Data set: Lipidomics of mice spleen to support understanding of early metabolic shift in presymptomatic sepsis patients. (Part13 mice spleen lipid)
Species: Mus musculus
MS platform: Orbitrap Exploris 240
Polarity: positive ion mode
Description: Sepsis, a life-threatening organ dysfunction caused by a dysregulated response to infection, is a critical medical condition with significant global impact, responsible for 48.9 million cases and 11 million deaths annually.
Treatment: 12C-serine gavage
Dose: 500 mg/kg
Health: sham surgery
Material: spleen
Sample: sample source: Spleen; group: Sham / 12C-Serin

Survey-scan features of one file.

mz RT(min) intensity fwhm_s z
1446.257 13.98 7.8e5 9 -
1280.223 13.98 7.0e5 3 -
999.289 13.98 6.9e5 3 1
998.289 13.98 6.6e5 5 -
963.249 13.98 6.4e5 2 -
1285.272 13.98 6.0e5 7 -
1278.223 13.98 5.3e5 3 -
1284.272 13.98 4.2e5 8 -
724.535 13.98 3.9e5 16 -
224.128 13.98 3.5e5 53 -
830.659 13.98 3.5e5 3 -
1388.192 13.99 1.9e6 12 -
564.644 13.99 1.8e6 4 1
1114.340 13.99 1.5e6 3 1
1386.194 13.99 1.4e6 12 -
1112.338 13.99 1.1e6 3 1
1340.333 13.99 2.6e5 7 -
426.343 13.99 1.9e5 12 -
499.314 13.99 1.9e5 5 -
669.543 14.00 4.0e5 3 -
1327.316 14.00 3.1e5 13 -
856.682 14.00 2.8e5 3 -
744.241 14.01 5.8e5 3 1
664.587 14.01 4.7e5 3 -
1392.188 14.01 3.5e5 5 -
809.625 14.01 2.3e5 4 -
760.223 14.01 1.8e5 5 -
1140.734 14.02 1.4e6 4 1
776.653 14.02 9.5e5 6 1
1067.645 14.02 5.7e5 3 1
966.317 14.02 3.0e5 5 1
1211.282 14.02 2.9e5 5 -
1084.667 14.02 2.6e5 3 -
549.507 14.02 2.5e5 12 -
572.437 14.02 2.2e5 11 -
1371.366 14.02 2.2e5 5 -
668.620 14.02 2.0e5 7 -
1248.288 14.02 1.9e5 3 -
658.511 14.02 1.8e5 12 -
1218.255 14.03 1.8e6 4 -
1095.217 14.03 7.1e5 4 1
1197.140 14.03 6.6e5 4 1
686.440 14.03 6.4e5 32 -
1203.226 14.03 5.0e5 4 -
1079.236 14.03 4.8e5 3 -
1202.226 14.03 3.6e5 4 -
1120.329 14.03 3.1e5 3 1
1217.236 14.03 3.0e5 3 -
1039.251 14.03 2.4e5 4 -
778.916 14.03 1.9e5 3 -
1102.317 14.04 1.0e6 5 1
1116.336 14.04 9.5e5 8 1
1080.234 14.04 8.1e5 4 1
1161.183 14.04 4.5e5 3 1
1160.185 14.04 3.5e5 4 -
615.580 14.04 2.2e5 5 -
1041.252 14.04 2.1e5 3 -
666.687 14.05 9.7e5 5 1
593.598 14.05 9.3e5 5 1
812.698 14.05 2.9e5 4 -
1159.183 14.05 2.9e5 5 -
834.680 14.05 2.1e5 3 -
614.484 14.05 1.9e5 11 -
967.226 14.06 9.4e5 4 1
966.226 14.06 9.1e5 4 -
828.685 14.06 4.0e5 7 1
569.433 14.06 2.8e5 13 -
242.121 14.06 1.9e5 12 -
878.700 14.08 6.2e5 5 1
672.594 14.08 2.6e5 3 -
677.548 14.08 2.2e5 3 -
760.665 14.08 2.1e5 3 -
653.548 14.09 3.7e5 4 1
648.593 14.09 2.8e5 4 1
515.446 14.09 2.2e5 3 -
884.713 14.10 4.2e5 5 1
666.640 14.10 3.1e5 5 1
793.614 14.10 2.9e5 4 -
834.606 14.10 2.2e5 3 -
811.627 14.10 1.9e5 3 -
669.523 14.10 1.8e5 3 -
1158.287 14.11 1.4e6 3 1
634.614 14.11 8.4e5 4 1
1332.226 14.11 5.7e5 12 -
1137.172 14.11 4.5e5 4 1
810.641 14.11 2.1e5 3 -
1307.290 14.11 1.8e5 5 -
856.681 14.11 1.8e5 5 -
1207.298 14.12 2.1e6 3 1
1144.273 14.12 1.7e6 4 1
1206.301 14.12 1.6e6 3 -
1190.313 14.12 1.0e6 5 1
648.629 14.12 8.5e5 4 1
1263.356 14.12 7.1e5 3 1
1262.356 14.12 5.4e5 3 -
656.596 14.12 5.1e5 4 1
1194.315 14.12 4.7e5 5 1
852.685 14.12 4.3e5 5 1
1250.227 14.12 4.2e5 4 1
608.598 14.12 4.2e5 3 1
670.611 14.12 3.9e5 3 -
982.253 14.12 3.7e5 5 1
707.703 14.12 3.7e5 3 -
1157.270 14.12 3.5e5 3 -
758.605 14.12 3.2e5 7 1
630.581 14.12 3.0e5 4 -
1155.182 14.12 2.6e5 5 1
1417.281 14.12 2.4e5 5 -
674.608 14.12 2.3e5 3 -
679.563 14.12 2.2e5 3 -
1101.216 14.12 2.1e5 6 1
344.228 14.12 1.7e5 12 -
701.409 14.13 7.0e5 32 -
1024.340 14.13 4.6e5 3 1
1052.372 14.13 3.9e5 3 -
1038.349 14.13 3.6e5 3 1
1354.253 14.13 3.3e5 6 -
1140.216 14.13 3.3e5 5 1
1054.373 14.13 2.7e5 3 1
740.220 14.13 2.1e5 7 -
590.588 14.13 1.9e5 3 -
1018.239 14.13 1.8e5 3 -
820.664 14.14 1.4e6 4 1
1356.253 14.14 4.7e5 6 1
1479.244 14.14 2.7e5 9 -
834.640 14.14 2.6e5 3 -
918.695 14.14 2.5e5 3 -
1252.329 14.14 2.2e5 3 1
780.672 14.14 2.1e5 3 -
1217.238 14.14 1.8e5 3 -
798.682 14.15 2.0e6 4 1
1204.238 14.15 1.3e6 4 -
1218.255 14.15 1.2e6 4 1
690.603 14.15 5.2e5 3 1
695.560 14.15 4.7e5 3 -
1203.227 14.15 3.3e5 3 -
711.531 14.15 2.6e5 3 -
1294.286 14.15 1.9e5 3 -
721.507 14.15 1.8e5 8 -
1328.307 14.15 1.8e5 4 -
1224.301 14.16 1.4e6 4 1
1206.233 14.16 1.3e6 3 1
1221.254 14.16 1.1e6 4 -
1324.322 14.16 1.0e6 13 -
1322.322 14.16 7.0e5 13 -
1326.320 14.16 5.4e5 13 -
770.257 14.16 5.1e5 3 -
771.259 14.16 4.7e5 3 -
1312.296 14.16 2.1e5 7 -
1476.244 14.16 1.8e5 9 -
844.679 14.17 1.3e6 8 1
888.303 14.17 1.0e6 3 1
1284.363 14.17 6.1e5 9 1
1142.168 14.17 3.0e5 3 -
1446.378 14.17 2.9e5 9 -
1343.332 14.17 2.6e5 5 -
600.468 14.17 1.7e5 12 -
1282.368 14.19 1.2e6 10 -
1280.365 14.19 9.5e5 9 -
739.553 14.19 5.5e5 35 -
1084.671 14.19 4.1e5 3 -
841.715 14.20 5.5e5 5 -
818.663 14.20 5.3e5 5 1
438.379 14.20 4.7e5 22 -
751.561 14.20 4.4e5 17 1
760.621 14.20 2.8e5 5 -
635.616 14.20 2.7e5 3 -
611.628 14.20 2.5e5 9 -
1140.733 14.21 2.2e6 3 1
1335.391 14.21 2.0e6 4 -
1316.293 14.21 2.0e6 3 1
1294.164 14.21 1.8e6 3 1
1294.566 14.21 1.7e6 3 -
758.258 14.21 1.3e6 4 -
1067.644 14.21 1.3e6 3 1
759.260 14.21 1.2e6 4 -
1260.324 14.21 1.1e6 3 1
1321.378 14.21 9.9e5 3 -
1296.104 14.21 9.5e5 3 -
760.257 14.21 9.4e5 3 -
359.029 14.21 9.3e5 3 -
1310.382 14.21 5.5e5 4 -
355.070 14.21 5.5e5 4 -
324.097 14.21 4.8e5 3 -
323.597 14.21 4.4e5 3 -
323.847 14.21 4.0e5 3 -
324.346 14.21 3.7e5 3 -
323.835 14.21 3.6e5 3 -
225.043 14.21 3.2e5 3 -
1366.444 14.21 3.1e5 3 -
848.515 14.21 2.8e5 40 -
892.542 14.21 2.8e5 19 -
584.474 14.21 2.8e5 12 -
566.570 14.21 2.6e5 33 -
804.489 14.21 2.6e5 50 -
354.285 14.21 2.1e5 26 -
1315.292 14.22 1.5e6 4 -
203.086 14.22 1.4e6 3 -
1296.525 14.22 1.2e6 4 1
1281.367 14.22 1.1e6 10 -
